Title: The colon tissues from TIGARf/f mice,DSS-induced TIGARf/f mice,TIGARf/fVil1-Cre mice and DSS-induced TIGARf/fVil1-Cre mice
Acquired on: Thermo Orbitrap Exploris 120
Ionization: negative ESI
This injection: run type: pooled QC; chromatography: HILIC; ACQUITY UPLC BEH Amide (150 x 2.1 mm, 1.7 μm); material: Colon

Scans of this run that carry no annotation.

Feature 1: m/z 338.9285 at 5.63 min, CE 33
59.014(86.91), 141.017(59.38), 142.976(11.40), 143.021(4.30), 156.990(12.08), 158.989(4.84), 201.071(7.22), 202.079(100.00), 202.103(3.92), 203.086(44.48)

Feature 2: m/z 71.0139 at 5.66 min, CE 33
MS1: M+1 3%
57.665(2.36), 71.014(100.00)

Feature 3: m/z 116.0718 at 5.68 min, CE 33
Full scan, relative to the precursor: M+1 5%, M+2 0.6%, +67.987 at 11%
116.026(2.11), 116.044(0.56), 116.050(0.84), 116.072(100.00), 116.105(0.81)

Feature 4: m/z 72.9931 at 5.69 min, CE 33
52.745(10.69), 55.186(8.25), 72.993(100.00)

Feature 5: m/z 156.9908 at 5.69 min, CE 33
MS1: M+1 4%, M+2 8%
59.014(100.00)

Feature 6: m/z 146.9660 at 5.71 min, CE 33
61.988(100.00), 146.966(12.18)

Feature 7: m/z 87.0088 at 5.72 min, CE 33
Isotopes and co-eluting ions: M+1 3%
59.014(4.27), 87.009(100.00)

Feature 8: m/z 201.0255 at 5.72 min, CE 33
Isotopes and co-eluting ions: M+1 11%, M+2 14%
59.014(100.00), 61.988(38.48), 157.036(6.43), 159.015(4.45), 201.026(54.10)

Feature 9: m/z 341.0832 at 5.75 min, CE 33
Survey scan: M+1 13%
61.988(100.00), 124.007(5.68), 140.035(6.28), 202.079(93.36), 203.086(46.22), 203.976(3.44), 218.060(6.27), 260.078(6.78), 278.088(17.33), 341.084(13.38)

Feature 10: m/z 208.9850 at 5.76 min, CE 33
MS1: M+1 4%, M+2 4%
61.988(40.01), 79.957(8.67), 124.007(100.00), 202.079(31.93), 203.086(14.88), 208.985(23.80)

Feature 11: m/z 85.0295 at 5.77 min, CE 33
57.993(100.00), 85.030(47.95)

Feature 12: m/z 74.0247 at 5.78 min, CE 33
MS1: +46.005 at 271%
74.004(11.60), 74.025(100.00)

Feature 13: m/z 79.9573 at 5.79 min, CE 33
79.957(100.00), 80.002(14.33)

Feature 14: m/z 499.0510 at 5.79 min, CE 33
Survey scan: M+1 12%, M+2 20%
61.989(13.20), 124.007(58.74), 201.073(5.16), 202.079(100.00), 203.086(44.70), 249.021(28.12)

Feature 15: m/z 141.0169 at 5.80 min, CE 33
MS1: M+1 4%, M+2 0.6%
59.014(100.00), 141.017(8.54)

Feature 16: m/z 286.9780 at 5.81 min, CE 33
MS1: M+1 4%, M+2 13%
79.958(8.61), 124.007(100.00), 201.070(4.71), 202.079(69.38), 203.086(34.33), 286.978(9.44)

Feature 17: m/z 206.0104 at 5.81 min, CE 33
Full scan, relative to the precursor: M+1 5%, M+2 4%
79.957(12.03), 124.007(100.00), 202.079(16.58), 203.086(8.72), 206.010(3.93)

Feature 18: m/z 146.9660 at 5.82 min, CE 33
61.988(100.00), 146.966(11.60)

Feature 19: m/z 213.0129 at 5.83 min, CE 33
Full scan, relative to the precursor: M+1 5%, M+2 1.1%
61.988(100.00), 128.035(49.19), 202.079(15.50), 203.086(9.40), 213.013(31.03)

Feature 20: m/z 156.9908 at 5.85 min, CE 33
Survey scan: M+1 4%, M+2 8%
59.014(100.00), 112.922(7.65), 156.991(3.45)

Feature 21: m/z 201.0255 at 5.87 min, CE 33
59.014(100.00), 61.988(5.85), 157.035(5.44), 159.015(3.50), 201.026(59.62)

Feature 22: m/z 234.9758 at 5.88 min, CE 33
59.014(100.00), 131.973(3.35), 175.963(5.58), 190.986(4.44), 201.071(6.24), 202.079(90.33), 202.103(3.10), 203.086(38.28), 234.976(29.88)

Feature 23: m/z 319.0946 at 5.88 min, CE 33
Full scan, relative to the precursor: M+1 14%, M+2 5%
79.957(16.66), 202.079(26.98), 203.086(11.98), 237.092(100.00), 319.095(22.27)

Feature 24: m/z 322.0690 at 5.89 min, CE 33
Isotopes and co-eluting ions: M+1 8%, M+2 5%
61.988(35.86), 79.957(20.70), 201.071(3.92), 202.079(59.52), 203.087(28.49), 237.092(100.00), 322.070(71.83)

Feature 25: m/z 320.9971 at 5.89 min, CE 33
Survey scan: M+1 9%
59.014(34.40), 80.029(3.52), 81.953(3.87), 135.877(4.01), 141.017(38.65), 201.070(6.05), 202.079(100.00), 203.086(46.26), 223.020(4.03), 239.088(14.14)

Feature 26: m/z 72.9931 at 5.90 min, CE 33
72.993(56.15), 73.030(100.00)

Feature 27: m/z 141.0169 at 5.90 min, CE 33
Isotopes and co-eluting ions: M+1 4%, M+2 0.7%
59.014(100.00), 141.017(8.86)

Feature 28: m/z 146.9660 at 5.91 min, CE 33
61.988(100.00), 146.966(11.20)

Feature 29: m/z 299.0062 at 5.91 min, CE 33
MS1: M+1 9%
59.014(52.93), 174.993(13.92), 201.071(6.78), 202.079(90.09), 203.087(46.22), 217.003(100.00)

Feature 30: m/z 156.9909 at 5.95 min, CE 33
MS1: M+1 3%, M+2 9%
59.014(100.00), 112.923(10.99)
